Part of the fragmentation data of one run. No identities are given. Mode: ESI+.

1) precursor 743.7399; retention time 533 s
short (below 5%): [356.1109, 444.1121, 494.1916, 495.2240, 513.2062, 607.0577, 676.2534]
medium (5-20%): [220.0552, 355.1166, 395.1843, 396.1666, 512.2335]
tall (above 20% of base peak): [423.1806, 424.1574, 675.2360]

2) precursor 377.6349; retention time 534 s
short (below 5%): [223.1487, 241.1681, 255.1176, 259.1399, 261.1929, 263.1629, 265.1250, 280.1508, 301.1431, 335.1312]
medium (5-20%): [239.1401, 279.1750, 283.1503, 299.1943, 313.1791, 315.1544, 317.1675, 318.1820, 319.1467, 320.1414, 332.1924, 333.1860, 342.1679, 361.1718]
tall (above 20% of base peak): [331.1991, 341.1738, 359.1408, 360.1317]

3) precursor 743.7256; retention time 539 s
short (below 5%): [321.2060, 327.2110, 333.1369, 336.1975, 347.1185, 396.1725, 433.1889, 495.2662, 513.2998, 522.0638, 723.3195, 724.1855, 724.4523, 727.2462]
medium (5-20%): [219.9933, 355.1075, 395.2158, 494.2439, 512.2006, 676.2469, 725.2737, 726.2946]
tall (above 20% of base peak): [423.1819, 424.1801, 675.2559]

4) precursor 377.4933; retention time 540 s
short (below 5%): [199.0274, 223.0496, 241.0696, 265.2565, 283.1350, 287.0953, 315.1185, 320.1324, 331.9208]
medium (5-20%): [239.0747, 263.0795, 275.1133, 279.1197, 293.1105, 299.0992, 316.1267, 317.2519, 318.1787, 333.1386, 335.1606, 342.1561, 361.1964]
tall (above 20% of base peak): [319.1094, 331.1712, 332.1864, 341.1270, 359.1784, 360.1282]

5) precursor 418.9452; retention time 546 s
short (below 5%): [196.2403, 208.9684, 212.0276, 265.9588, 267.7465, 306.9847, 321.1093, 391.2088, 399.3072]
medium (5-20%): [198.0700, 211.0747, 231.0344, 270.1000, 303.0970, 349.0502, 361.0762, 362.1093, 374.2053, 376.2245, 382.1794, 401.1773]
tall (above 20% of base peak): [184.0527, 197.0732, 267.0718, 268.0931, 269.1147, 373.1565, 375.2096]

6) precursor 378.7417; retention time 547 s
short (below 5%): [247.1141, 249.1412, 257.2156, 317.1669, 332.1983, 344.2358, 351.1490, 360.1596]
medium (5-20%): [201.0797, 265.0957, 271.0762, 276.0984, 287.1760, 294.1144, 305.1496, 315.1819, 319.2158, 331.2227, 334.2083, 335.1716, 337.2230, 343.1750, 359.1964]
tall (above 20% of base peak): [275.1440, 293.1412, 333.2162, 361.1628, 362.1636]

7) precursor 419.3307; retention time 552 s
short (below 5%): [188.8938, 197.0323, 359.1695]
medium (5-20%): [211.0924, 225.0836, 227.1310, 239.1572, 261.0266, 263.1254, 267.1100, 269.1323, 275.0343, 333.1110, 345.1486, 361.1173, 374.1408, 376.1369, 377.2565, 382.0980, 399.1486, 400.0849, 402.2066]
tall (above 20% of base peak): [184.0603, 268.1127, 373.1754, 375.1862, 401.2457, 403.1682]

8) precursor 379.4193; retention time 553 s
short (below 5%): [239.1491, 241.1316, 247.1179, 257.1261, 271.0861, 291.1177, 335.2150, 351.1675, 363.0524]
medium (5-20%): [276.1617, 287.1434, 294.0816, 305.1135, 315.1999, 319.1670, 320.1620, 332.2380, 333.2237, 334.1216, 338.2008, 343.1806, 344.2489, 360.1336]
tall (above 20% of base peak): [275.1337, 293.1298, 337.2238, 361.1566, 362.1625]

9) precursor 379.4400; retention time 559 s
short (below 5%): [135.1320, 209.1025, 227.0984, 239.0220, 247.0449, 265.0711, 315.2422, 334.1850, 335.2004, 344.1799]
medium (5-20%): [276.1582, 287.1527, 294.1219, 305.1610, 319.1816, 320.2047, 321.1535, 332.2095, 338.1921, 343.1761, 351.1909, 360.2205, 362.1499]
tall (above 20% of base peak): [275.1389, 293.1202, 333.1816, 337.1716, 361.1849]

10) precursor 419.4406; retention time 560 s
short (below 5%): [169.0335, 212.0488, 231.1506, 361.1686, 399.2163, 400.1458, 401.2196]
medium (5-20%): [185.0600, 198.0534, 211.0736, 270.1591, 373.1702, 376.2047]
tall (above 20% of base peak): [184.0689, 197.0646, 267.1190, 268.1321, 269.1411, 375.2081]

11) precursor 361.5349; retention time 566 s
short (below 5%): [201.0886, 225.2093, 259.0403, 272.0756, 279.1021, 282.2878, 287.1858, 344.1305, 346.1920]
medium (5-20%): [215.1621, 221.0036, 247.0743, 260.0285, 290.1564, 299.1902, 300.2450, 303.1362, 315.1124, 316.1671, 319.1536, 324.2297, 325.1698, 334.2095, 342.1909]
tall (above 20% of base peak): [275.0832, 276.1764, 333.1128, 343.1860]

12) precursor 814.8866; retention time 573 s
medium (5-20%): [283.1837, 378.1918, 418.2529, 435.2044, 453.2061, 495.1106, 511.2412, 555.2028, 729.2299, 751.0971, 760.2331, 767.1179, 768.3298, 778.2207, 779.3193, 782.3047, 784.2414, 793.9150, 794.6111, 795.4946, 795.9047, 798.3658]
tall (above 20% of base peak): [417.1866, 419.1866, 794.3071, 795.2922, 796.2800, 797.3312]

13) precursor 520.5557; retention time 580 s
short (below 5%): [504.3557]
medium (5-20%): [185.0500, 503.2850]
tall (above 20% of base peak): [184.0700, 502.2806]

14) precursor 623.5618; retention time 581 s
short (below 5%): [240.9827, 277.0613, 347.3030, 370.1437, 425.1828, 442.1101, 460.1471, 497.1193, 553.1221, 576.2256, 587.5208, 605.2504]
medium (5-20%): [351.1002, 405.1445, 424.1723, 441.1049, 449.1782, 478.2548, 496.2937, 570.2175, 607.7144]
tall (above 20% of base peak): [369.1027, 423.1466, 477.1679, 495.2016, 551.1605, 552.1989, 569.1874]

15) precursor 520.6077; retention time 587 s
short (below 5%): [504.2888]
tall (above 20% of base peak): [184.0616, 502.3050, 503.2826]

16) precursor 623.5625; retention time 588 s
medium (5-20%): [245.1483, 349.1005, 358.0854, 360.1391, 382.1919, 501.4165, 540.1157, 560.1898, 586.1016, 592.1429, 603.1562]
tall (above 20% of base peak): [369.0657, 419.2022, 423.1539, 477.2662, 495.3246, 551.2052, 552.2643, 559.2373, 562.1232, 569.1357, 570.1056, 576.1627, 604.2186, 605.2129, 606.1501, 606.3478, 607.2377]

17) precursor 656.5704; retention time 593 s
medium (5-20%): [255.0979, 259.1201, 260.1439, 261.1266, 262.1381, 275.1290, 288.1044, 289.2139, 298.1959, 299.2198, 301.1385, 315.2095, 317.1409, 319.1913, 332.2041, 333.1714, 349.1360, 360.1205, 614.1238, 620.2108, 639.2537]
tall (above 20% of base peak): [313.1635, 331.1788, 341.1714, 359.1301, 377.1865, 378.1812, 638.1613]

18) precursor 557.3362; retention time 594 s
short (below 5%): [219.2063, 317.3158, 385.3577, 390.2871, 395.3478, 423.2758, 429.3130, 431.3383, 445.3167, 511.4405, 537.2768]
medium (5-20%): [229.0974, 280.2609, 404.3485, 443.3976, 459.2939, 503.4106, 538.3557, 540.1147]
tall (above 20% of base peak): [243.1471, 261.2269, 279.2018, 403.3820, 521.3932, 522.3971, 539.4107, 540.3999, 555.2014]

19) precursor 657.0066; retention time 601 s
short (below 5%): [208.0834, 247.0332, 319.1801, 361.1996, 423.1429, 582.2400, 639.3455]
medium (5-20%): [201.1116, 209.1155, 224.0787, 245.1351, 259.1022, 262.0894, 263.1191, 275.1093, 293.0859, 303.1501, 331.1557, 333.1858, 351.1970, 377.1622, 396.0984, 637.1996, 638.2094, 640.2404]
tall (above 20% of base peak): [379.1403, 414.1107, 600.2027]

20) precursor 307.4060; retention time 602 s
short (below 5%): [131.0899, 145.0465, 149.0901, 157.0372, 179.1093, 197.0683, 201.1021, 247.2103]
medium (5-20%): [119.0897, 133.0646, 138.1424, 147.1650, 159.0550, 169.1194, 173.0745, 177.1287, 187.0886, 191.1484, 215.1296, 229.1483, 276.1562, 289.2380]
tall (above 20% of base peak): [109.1011, 137.0498, 165.1053, 239.1631, 257.1768, 275.2044]

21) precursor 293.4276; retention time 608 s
short (below 5%): [105.0219, 107.1063, 110.0989, 119.1063, 145.0962, 155.1228, 159.0794, 161.1073, 169.0934, 179.0925, 193.1202, 219.0507, 240.1488]
medium (5-20%): [138.0546, 147.1366, 163.1347, 173.1225, 187.1088, 191.1013, 215.1363, 229.1034, 239.1249, 257.1716, 276.2040]
tall (above 20% of base peak): [109.1007, 137.0451, 165.1005, 275.1582]

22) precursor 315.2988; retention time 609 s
short (below 5%): [141.1158, 234.8021, 273.9897]
medium (5-20%): [131.0832, 151.1779, 161.1468, 175.0843, 238.1779, 239.8969, 243.0736, 254.1911, 255.1982, 259.9239, 261.0529, 277.0218, 277.2457]
tall (above 20% of base peak): [112.9945, 123.0529, 145.1461, 183.1525, 212.1154, 239.2595, 267.3030, 279.1417, 295.1746, 296.1443, 297.2114, 297.8657]

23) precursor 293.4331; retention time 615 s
short (below 5%): [117.0843, 160.9434, 163.1901, 205.0338, 239.2574]
medium (5-20%): [105.0531, 121.1134, 147.0705, 162.9825, 172.9846, 173.1478, 191.0181, 207.1037, 211.2291, 215.0304, 223.0279, 237.1625, 257.1442, 265.1652, 274.1022, 276.2287, 277.0981]
tall (above 20% of base peak): [107.1037, 109.0964, 137.0982, 165.0589, 239.1277, 275.1925]

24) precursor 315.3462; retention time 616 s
medium (5-20%): [109.0681, 113.0353, 167.0471, 171.1469, 183.1263, 184.9430, 191.0708, 193.0843, 227.1565, 229.0581, 237.0583, 253.1886, 257.1523, 267.1258, 268.2039, 269.2516, 270.9333, 272.1753, 273.0217, 277.1562, 286.1103, 296.3383, 297.1755, 298.1439, 298.3044, 313.1169]
tall (above 20% of base peak): [295.1754, 296.1461]

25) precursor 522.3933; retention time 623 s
short (below 5%): [185.1588, 231.2365, 256.1472, 277.3029, 315.0900, 323.0531, 366.9602, 409.1058, 419.1931, 441.0028, 445.2406, 461.3360, 478.1783, 486.4078, 491.5540, 506.3025, 511.9145]
medium (5-20%): [418.2725, 451.0755, 452.1921, 503.3820, 505.3239]
tall (above 20% of base peak): [184.0280, 504.3349]

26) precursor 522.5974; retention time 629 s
short (below 5%): [506.2772]
tall (above 20% of base peak): [184.0586, 504.3323, 505.2995]

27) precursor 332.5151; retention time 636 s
short (below 5%): [259.1954, 314.1927, 315.2153]
medium (5-20%): [241.2469, 313.1892]
tall (above 20% of base peak): [240.2466]

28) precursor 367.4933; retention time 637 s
medium (5-20%): [157.0972, 159.1101, 171.0675, 187.1906, 215.1922, 225.1245, 226.1021, 239.1456, 251.1661, 252.1068, 255.1750, 265.1818, 267.1213, 268.1973, 271.2037, 279.1283, 283.0416, 285.1424, 305.1470, 311.2189]
tall (above 20% of base peak): [227.1438, 228.1122, 229.1358, 253.2273, 307.1921, 321.2376, 322.1862, 349.2001]

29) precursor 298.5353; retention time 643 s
short (below 5%): [272.7928]
medium (5-20%): [155.0833, 159.1778, 171.2076, 255.0489]
tall (above 20% of base peak): [194.0809, 269.2092, 279.2841, 280.2106]

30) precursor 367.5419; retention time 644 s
medium (5-20%): [133.0658, 149.0217, 157.1103, 159.0001, 185.0772, 203.0324, 215.1517, 223.0878, 225.0920, 237.0884, 239.1481, 242.1678, 243.0921, 251.1097, 255.1648, 271.0659, 307.1295, 311.2067, 331.1505, 338.3018]
tall (above 20% of base peak): [187.0584, 227.1465, 229.1297, 253.1809, 321.2345, 322.2118, 349.1834, 350.1232]

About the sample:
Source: Fungi
Acquired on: amaZon X
Study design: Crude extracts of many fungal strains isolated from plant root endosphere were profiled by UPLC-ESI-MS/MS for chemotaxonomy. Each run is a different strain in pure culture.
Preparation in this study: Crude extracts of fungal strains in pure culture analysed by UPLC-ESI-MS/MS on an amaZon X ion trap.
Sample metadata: setting: root endosphere isolate; method: UPLC-ESI-MS/MS, amaZon X; material: crude extract of pure fungal culture
Project: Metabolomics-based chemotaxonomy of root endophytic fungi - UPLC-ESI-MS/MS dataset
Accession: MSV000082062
